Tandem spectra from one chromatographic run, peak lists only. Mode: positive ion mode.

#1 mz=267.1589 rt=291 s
99.0002  0.54
163.1150  0.57
177.1528  0.85
181.0505  0.48
183.1408  0.94
199.0029  0.57
243.0234  0.82
249.1819  1.00
256.0208  0.49
265.0906  0.80

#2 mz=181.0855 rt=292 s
97.9734  1.00
105.0336  0.51
113.9673  0.46
121.0639  0.46
142.9397  0.23
159.9765  0.73

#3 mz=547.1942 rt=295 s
233.0760  0.16
337.1042  1.00
338.1083  0.21
339.1075  0.05

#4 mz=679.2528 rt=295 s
337.0368  0.04
337.1046  0.67
338.1075  0.13
365.1362  1.00
366.1424  0.27

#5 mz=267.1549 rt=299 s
105.0308  0.04
155.1109  0.12
157.0506  0.03
167.2000  0.03
175.9770  0.13
222.1519  0.07
225.0819  0.08
227.1969  0.09
244.1446  0.10
245.0363  0.22
247.0870  0.08
248.2200  0.12
263.3277  0.05
267.1529  1.00

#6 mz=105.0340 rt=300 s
94.2372  0.04
105.0370  1.00

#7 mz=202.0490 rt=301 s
89.0496  0.16
96.0887  0.13
98.1018  0.25
118.0882  0.16
157.0868  0.19
170.9555  0.14
178.9886  0.12
181.1494  0.18
202.0478  1.00

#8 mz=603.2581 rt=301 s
217.0588  0.08
247.0521  0.08
261.0731  0.14
261.1122  0.37
262.1180  0.17
264.0796  0.07
287.0390  0.08
289.1246  0.08
335.1805  0.09
337.0948  0.20
338.1166  0.08
345.0931  0.07
357.1508  0.08
365.0009  0.07
365.1404  1.00
366.1388  0.22
569.1750  0.10
603.2606  0.10

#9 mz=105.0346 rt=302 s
103.0469  0.13
105.0336  1.00

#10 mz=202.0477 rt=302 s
95.0643  0.19
134.8744  0.08
202.0454  1.00

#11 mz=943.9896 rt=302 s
234.0850  1.00
245.1531  0.86
301.1835  0.62
330.2164  0.86
337.0932  0.78
338.1192  0.81
341.1878  0.64
358.9802  0.78
466.1924  0.98
521.0471  0.67
543.2519  0.64
565.0986  0.71
607.3458  0.62
620.3318  0.74
679.0499  0.71
733.1241  0.64
767.2248  0.72
778.1589  0.93

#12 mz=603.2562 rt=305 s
197.0028  0.06
249.0518  0.08
259.0815  0.07
261.0809  0.16
261.1125  0.15
263.1212  0.06
265.1346  0.07
284.1503  0.06
337.1053  0.17
338.1188  0.08
339.2240  0.06
346.1745  0.07
365.0825  0.13
365.1367  1.00
366.1332  0.19
367.1545  0.07
409.9845  0.06
437.2268  0.07

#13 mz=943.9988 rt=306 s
237.1188  0.14
241.0780  0.12
275.1608  0.14
283.1599  0.18
291.1521  0.14
347.1963  0.23
351.9668  0.13
353.2230  0.11
377.2145  0.13
409.0956  0.17
426.0186  0.10
449.2377  0.14
601.8363  0.13
621.1244  0.11
735.3953  0.13
826.2324  0.18
827.1667  0.12
943.9976  1.00

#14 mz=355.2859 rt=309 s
161.1190  0.63
196.1730  0.94
203.1774  0.91
210.9368  0.60
217.0821  0.77
220.0684  0.60
223.1455  1.00
230.1380  0.62
233.0788  0.49
267.1768  0.82
277.2024  0.46
293.1876  0.38
303.1917  0.41
313.1945  0.52
321.2092  0.82
322.9933  0.49
327.0364  0.55
353.2595  0.55

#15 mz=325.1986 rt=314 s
97.0844  0.14
97.1033  0.27
135.1102  0.15
139.1141  0.11
147.0864  0.20
163.0573  0.18
171.1288  0.21
181.0942  0.19
194.0755  0.13
206.1825  0.13
223.2251  0.17
243.0541  0.15
265.1805  0.12
265.2517  0.11
283.1473  0.16
283.2686  0.24
285.2812  0.24
325.2007  1.00

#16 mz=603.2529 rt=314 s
153.0342  0.08
217.0887  0.06
233.0791  0.09
261.1190  0.16
262.1165  0.11
275.9615  0.08
337.0244  0.07
337.1051  0.22
338.1048  0.10
364.9796  0.07
365.1342  1.00
366.1005  0.10
366.1457  0.22
382.0335  0.08
391.0611  0.08
457.2195  0.07
493.1060  0.06
507.0049  0.08

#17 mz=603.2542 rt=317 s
195.0686  0.04
232.0950  0.04
261.1021  0.24
263.0525  0.05
263.1183  0.08
289.1223  0.04
293.1234  0.07
301.1630  0.05
337.0459  0.05
337.1060  0.10
365.1362  1.00
365.2036  0.06
366.0159  0.04
366.1375  0.20
415.2294  0.05
490.2823  0.04
572.0342  0.04

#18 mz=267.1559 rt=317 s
97.0997  0.19
118.0161  0.06
123.1215  0.13
136.0850  0.15
143.1116  0.12
183.1548  0.13
196.9993  0.30
207.0250  0.15
212.9843  0.20
240.2506  0.06
245.0556  0.14
249.1432  0.24
265.2296  0.23
267.1559  1.00

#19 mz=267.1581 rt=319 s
124.0651  0.53
155.0845  0.51
159.1201  0.85
207.0948  0.40
225.0855  0.55
225.1141  1.00
227.2081  0.53
245.0455  0.64
249.1168  0.17
263.0584  0.43
264.2400  0.24
265.1258  0.59
265.1669  0.44

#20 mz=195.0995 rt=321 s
107.0721  0.07
113.0867  0.08
121.0657  0.10
125.0571  0.07
133.1051  0.07
149.1006  0.09
149.1273  0.07
195.0972  1.00

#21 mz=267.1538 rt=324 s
123.0824  0.89
193.1036  0.43
229.0694  0.50
231.1312  0.39
241.0080  1.00
243.0707  0.24
245.0185  0.44
245.0468  0.65
251.2067  0.85

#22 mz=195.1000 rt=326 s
83.0862  0.10
117.0934  0.09
125.9620  0.04
173.0802  0.15
185.9907  0.07
191.0283  0.04
195.0979  1.00

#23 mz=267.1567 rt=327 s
92.0357  0.04
109.0906  0.14
135.0940  0.07
237.2200  0.09
245.0562  0.14
247.0831  0.14
250.1525  0.11
251.2040  0.07
265.2286  0.11
267.1548  1.00

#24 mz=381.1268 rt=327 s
134.1119  0.23
211.0890  0.14
229.0284  0.16
230.0754  0.25
247.0818  0.51
274.1880  0.18
310.2098  0.06
311.0404  0.17
312.0555  0.05
329.1868  0.10
330.1979  0.13
331.2169  0.36
339.1890  0.13
379.1662  0.13
381.1231  1.00

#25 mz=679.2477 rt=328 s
337.1035  0.49
338.1029  0.10
365.1353  1.00
366.1370  0.21
367.1417  0.05

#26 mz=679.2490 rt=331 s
337.1057  0.52
338.1094  0.13
365.1357  1.00
366.1394  0.19

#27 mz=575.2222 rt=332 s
233.0700  0.06
234.0856  0.04
261.0815  0.10
261.1093  0.44
337.0311  0.09
337.1000  0.86
338.1064  0.20
365.1381  1.00
366.0853  0.04
366.1391  0.26

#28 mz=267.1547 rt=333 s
95.0843  0.10
111.1256  0.13
167.1064  0.14
225.0722  0.10
250.1196  0.08
267.1547  1.00

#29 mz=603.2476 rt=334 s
125.0537  0.10
203.0785  0.09
233.0749  0.14
261.1097  0.59
262.1097  0.21
322.1855  0.09
326.0049  0.08
337.1021  0.15
338.1090  0.08
339.2224  0.12
353.1675  0.08
364.9782  0.11
365.1298  1.00
366.0712  0.08
366.1438  0.22
393.2823  0.11
395.0745  0.09
415.2324  0.10

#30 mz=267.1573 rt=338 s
97.0915  0.35
153.0865  0.35
179.0055  0.23
221.1513  0.48
229.0799  0.47
245.0447  1.00
246.0495  0.77
247.0648  0.37
249.1414  0.28
249.1873  0.25
250.1378  0.13

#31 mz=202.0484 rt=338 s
105.0384  0.16
116.9694  0.24
147.0816  0.30
156.1046  0.30
160.9831  0.24
180.9887  0.13
202.0467  1.00

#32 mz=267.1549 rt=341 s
153.0933  0.11
169.1060  0.08
171.0760  0.09
184.0001  0.09
229.0733  0.05
233.0511  0.06
239.1674  0.11
244.3067  0.08
246.0352  0.05
251.1908  0.08
263.0710  0.09
267.1563  1.00

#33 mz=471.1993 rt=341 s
121.0931  0.13
231.0703  0.14
232.8918  0.12
233.0695  0.28
234.0730  0.22
241.0701  0.13
243.1282  0.14
253.1434  0.11
261.1136  1.00
262.1059  0.29
263.0753  0.17
263.1289  0.11
292.2396  0.08
321.0902  0.12
337.1097  0.16
369.0359  0.09
399.0623  0.09
453.1844  0.10

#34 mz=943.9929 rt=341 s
223.1369  0.27
239.1685  0.19
261.1076  0.23
309.1932  0.14
333.1917  0.17
340.2133  0.15
367.1643  0.14
400.9337  0.18
400.9939  0.20
425.1257  0.13
447.0187  0.23
480.4959  0.18
544.2699  0.13
600.1574  0.16
629.1764  0.12
770.1188  0.13
839.0325  0.13
943.9837  1.00

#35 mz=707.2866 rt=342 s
337.1124  0.07
357.1122  0.04
365.0841  0.17
365.1383  1.00
366.0938  0.08
366.1431  0.41
367.1120  0.05

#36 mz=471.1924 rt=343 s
163.1074  0.11
217.0752  0.13
225.1042  0.18
225.1373  0.12
233.0432  0.13
233.0774  0.58
234.0695  0.14
261.1132  1.00
262.1141  0.56
263.0721  0.12
265.1187  0.13
269.0630  0.08
297.1787  0.14
337.1114  0.08
359.2181  0.12
404.0964  0.09
437.1544  0.09
469.2332  0.09

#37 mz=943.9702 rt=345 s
233.0788  0.62
236.1224  0.70
247.9300  0.80
257.0972  0.77
293.0699  1.00
295.2338  0.55
337.1137  0.68
365.1478  0.85
433.1227  0.58
480.2249  0.80
499.1511  0.65
522.9378  0.87
541.1724  0.77
585.1589  0.85
627.1777  0.62
641.2941  0.73
667.1049  0.57
743.9613  0.58

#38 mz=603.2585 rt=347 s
189.0029  0.06
224.2057  0.08
257.0251  0.07
261.1154  0.35
310.1349  0.06
325.1439  0.07
337.0847  0.05
337.1208  0.15
339.2263  0.06
351.2241  0.05
353.2283  0.05
365.1414  1.00
366.1393  0.34
367.1355  0.09
369.0838  0.06
393.2882  0.05
395.0457  0.05
400.1208  0.04

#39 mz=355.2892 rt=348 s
101.0024  0.52
119.0468  1.00
139.0714  1.00
189.1166  0.69
197.0754  0.72
233.0275  0.90
264.2448  0.39
285.1881  0.48
331.2960  0.63
338.2017  0.48
353.2094  0.60

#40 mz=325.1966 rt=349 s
139.0853  0.26
199.1599  0.21
201.0802  0.26
235.1429  0.13
255.1624  0.13
265.2139  0.21
265.2570  0.51
267.1574  0.15
267.2722  0.14
283.2585  0.33
287.0595  0.24
288.0776  0.14
307.1993  0.17
320.1365  0.18
323.0615  0.23
323.1954  0.17
323.2603  0.16
325.1941  1.00

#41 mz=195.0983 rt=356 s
107.0711  0.13
170.9600  0.11
172.9754  0.12
195.0963  1.00

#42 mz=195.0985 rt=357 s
89.0531  0.58
121.1074  1.00
172.9824  0.62

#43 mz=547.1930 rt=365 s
233.0762  0.18
234.0835  0.05
337.1041  1.00
338.1052  0.23
339.1143  0.05

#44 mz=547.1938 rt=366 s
233.0743  0.11
337.1040  1.00
338.0598  0.04
338.1085  0.11

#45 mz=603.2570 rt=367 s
161.1332  0.05
175.0218  0.04
216.1322  0.05
261.0891  0.13
261.1143  0.24
263.1227  0.07
291.1347  0.05
337.1019  0.09
365.0407  0.06
365.1351  1.00
366.1418  0.28
409.0582  0.04
508.7002  0.06
550.1928  0.06

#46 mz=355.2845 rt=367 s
127.0984  0.77
175.0287  1.00
195.0866  0.79
321.1640  0.56
329.7519  0.30
331.2490  0.64
331.2967  0.29
331.3205  0.48
353.2878  0.85

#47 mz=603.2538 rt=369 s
261.1127  0.31
262.1172  0.06
284.0352  0.05
291.1201  0.06
303.1785  0.05
309.0270  0.05
337.1010  0.14
365.1316  1.00
366.1278  0.06
367.0917  0.06
407.0365  0.05
524.2084  0.04
565.4067  0.05

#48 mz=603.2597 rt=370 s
173.1229  0.06
261.1089  0.11
262.1169  0.05
337.1050  0.11
365.1397  1.00
365.9927  0.05
366.0964  0.05
366.1310  0.16
367.1252  0.07

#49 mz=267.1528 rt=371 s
161.9806  0.32
167.1065  0.74
191.0049  0.71
197.9825  1.00
223.1997  0.54
233.1684  0.91
244.0708  0.88
249.1290  0.52
251.1078  0.91

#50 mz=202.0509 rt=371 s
177.9724  0.17
178.9955  0.16
183.1206  0.15
202.0505  1.00

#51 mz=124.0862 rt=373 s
108.0616  0.21
124.0883  1.00

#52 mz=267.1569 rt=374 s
173.1117  0.19
223.2068  0.12
249.1476  0.26
251.1896  0.13
263.0708  0.12
265.2341  0.15
267.1555  1.00

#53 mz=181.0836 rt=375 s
95.0878  0.16
107.0947  0.18
140.1227  0.20
141.9569  0.13
153.0396  0.15
159.9669  0.23
177.9777  0.17
181.0846  1.00

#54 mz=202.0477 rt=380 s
101.0645  1.00
102.0913  0.97
132.1084  0.64
178.9436  0.49

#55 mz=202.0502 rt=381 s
114.9734  0.20
163.1466  1.00
178.9951  0.46
200.1994  0.79

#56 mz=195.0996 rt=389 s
142.9588  0.12
168.9809  0.09
195.0996  1.00

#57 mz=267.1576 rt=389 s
77.0400  0.09
129.0501  0.09
169.1261  0.15
238.2863  0.07
245.0560  0.12
245.9914  0.16
247.3036  0.11
248.2500  0.13
249.1350  0.09
265.1176  0.10
267.1559  1.00

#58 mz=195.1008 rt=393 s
137.0973  0.07
195.0994  1.00

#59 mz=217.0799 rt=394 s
105.0163  0.18
118.0786  0.16
171.0617  0.15
217.0799  1.00

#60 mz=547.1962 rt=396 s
233.0797  0.10
337.0330  0.05
337.1039  1.00
338.1068  0.22

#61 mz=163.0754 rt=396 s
105.0361  0.37
163.0765  1.00

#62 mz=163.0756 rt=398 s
105.0325  0.30
105.9230  0.02
137.0906  0.11
145.0973  0.04
163.0783  1.00

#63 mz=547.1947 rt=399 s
233.0759  0.12
337.1050  1.00
338.1048  0.16

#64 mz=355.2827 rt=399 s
105.0373  0.95
137.1348  0.60
148.1595  0.24
192.7991  0.13
199.1174  0.44
222.0619  0.40
224.1356  0.54
251.2341  0.99
277.3103  0.51
279.2341  0.61
331.2536  0.42
331.3136  0.42
332.3114  0.89
337.2151  0.36
337.2794  1.00
349.3257  0.21
351.6784  0.35

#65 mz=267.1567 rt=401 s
83.0882  0.13
84.9221  0.05
136.0611  0.18
141.0961  0.10
197.0527  0.25
197.9850  0.06
223.1730  0.11
233.1898  0.16
245.0055  0.16
249.1310  0.13
267.1555  1.00

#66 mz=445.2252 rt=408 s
95.0886  0.12
101.0700  0.09
132.1058  0.14
191.0670  0.08
213.1284  0.10
217.0784  0.08
233.0385  0.09
233.0761  0.85
234.0838  0.11
259.0394  0.18
274.1033  0.08
315.0973  0.08
333.1010  0.07
366.2373  0.08
390.1564  0.08
401.9857  0.10
443.3312  0.52
445.2307  1.00

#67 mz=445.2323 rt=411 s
179.0599  0.13
189.0113  0.17
198.0700  0.16
215.0916  0.12
225.1119  0.19
233.0218  0.16
233.0813  1.00
234.0558  0.46
234.0804  0.42
235.0566  0.14
259.0340  0.20
261.1073  0.20
287.1137  0.14
315.0973  0.10
337.0994  0.15
390.1415  0.16
443.2749  0.11
443.3225  0.17

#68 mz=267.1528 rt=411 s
99.0435  0.07
125.1378  0.06
233.2270  0.07
249.1323  0.07
262.1003  0.07
265.0713  0.07
267.1566  1.00

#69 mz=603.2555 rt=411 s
202.0516  0.07
246.1929  0.08
261.0524  0.13
261.1118  0.11
289.1451  0.09
293.1730  0.10
337.0620  0.06
337.1082  0.17
338.1132  0.06
365.0629  0.13
365.1357  1.00
366.1440  0.20
366.2287  0.07
381.2121  0.08
411.1066  0.07
477.0488  0.07
535.1542  0.07
601.1198  0.07

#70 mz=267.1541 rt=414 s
80.9487  0.08
135.1095  0.08
145.1066  0.08
176.8641  0.05
217.1891  0.13
231.1494  0.12
233.0298  0.11
245.0387  0.12
249.1946  0.10
263.0452  0.11
263.2156  0.04
267.1572  1.00

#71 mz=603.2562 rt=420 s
142.0926  0.09
216.1392  0.06
261.1071  0.35
262.0924  0.06
262.1143  0.12
277.1643  0.11
287.1209  0.07
295.1192  0.07
307.1540  0.08
321.2901  0.08
337.1017  0.40
338.1140  0.06
365.0854  0.27
365.1390  1.00
366.0789  0.06
366.1427  0.40
388.3105  0.09
412.3223  0.10

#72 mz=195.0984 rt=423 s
176.1095  0.09
179.8250  0.05
195.0968  1.00

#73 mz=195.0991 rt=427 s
194.1137  0.12
195.0629  0.16
195.0989  1.00
195.1841  0.14
195.2520  0.07

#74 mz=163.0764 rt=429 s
105.0170  0.36
105.0359  1.00

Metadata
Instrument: maXis
Run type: blank
Method: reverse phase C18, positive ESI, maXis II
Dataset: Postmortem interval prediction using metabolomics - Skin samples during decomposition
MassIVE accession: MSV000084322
